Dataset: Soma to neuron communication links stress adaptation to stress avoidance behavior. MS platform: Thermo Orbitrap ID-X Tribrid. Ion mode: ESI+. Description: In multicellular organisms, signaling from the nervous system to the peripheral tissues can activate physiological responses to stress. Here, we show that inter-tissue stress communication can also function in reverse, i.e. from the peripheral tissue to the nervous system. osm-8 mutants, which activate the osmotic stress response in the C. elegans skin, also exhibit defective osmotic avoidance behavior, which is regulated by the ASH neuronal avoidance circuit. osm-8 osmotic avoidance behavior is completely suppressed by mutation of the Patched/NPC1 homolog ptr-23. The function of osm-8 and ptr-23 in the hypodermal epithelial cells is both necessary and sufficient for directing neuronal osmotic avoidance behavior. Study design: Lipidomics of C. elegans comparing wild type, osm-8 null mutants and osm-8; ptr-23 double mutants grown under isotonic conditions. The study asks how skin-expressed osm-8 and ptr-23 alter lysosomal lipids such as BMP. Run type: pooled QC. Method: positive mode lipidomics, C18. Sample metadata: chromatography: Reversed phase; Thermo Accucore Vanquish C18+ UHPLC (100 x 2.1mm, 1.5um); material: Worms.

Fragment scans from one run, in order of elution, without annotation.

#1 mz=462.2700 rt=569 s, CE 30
91.6156 100
172.1782 74

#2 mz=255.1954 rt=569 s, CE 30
53.3520 91
57.5556 80
95.0130 75
97.3096 86
128.5911 94
180.4445 100

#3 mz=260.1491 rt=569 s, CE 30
63.9841 98
92.0419 94
138.9919 100
145.9156 87

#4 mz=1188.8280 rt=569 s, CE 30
141.9894 85
356.8646 100
359.3606 84
612.3960 87

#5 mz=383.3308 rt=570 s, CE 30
102.2880 28
103.2834 24
301.7928 31
383.3304 100

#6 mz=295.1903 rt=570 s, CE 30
72.9026 97
99.9707 100
101.0683 100
123.0804 99

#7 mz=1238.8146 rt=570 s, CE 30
184.0728 100
198.0887 24
364.9850 12
504.3453 52
505.3509 15
506.8197 12
524.3150 75
525.3155 36
539.7666 13

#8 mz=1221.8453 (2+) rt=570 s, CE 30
184.0732 100
185.0767 11
504.3470 8
524.3141 18
525.3189 9
645.4846 17
646.4889 17
647.4916 8
769.4758 13
770.4830 7
806.5656 6
807.5831 9
828.5511 12
829.5563 18
830.5545 8
2441.2246 6

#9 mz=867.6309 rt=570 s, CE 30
105.7474 40
114.7432 33
154.0630 41
184.0736 100
238.9499 34

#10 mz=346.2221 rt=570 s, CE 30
71.0562 96
77.0124 88
104.3355 100
113.7157 96
192.4557 96
265.4696 91

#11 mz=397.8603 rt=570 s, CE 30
55.6483 77
57.7746 100
74.8757 74
107.2286 91
164.6718 95
187.3570 76
188.6621 83

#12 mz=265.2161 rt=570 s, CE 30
56.9192 95
79.9816 100
95.8358 87
143.7045 82
185.7605 83
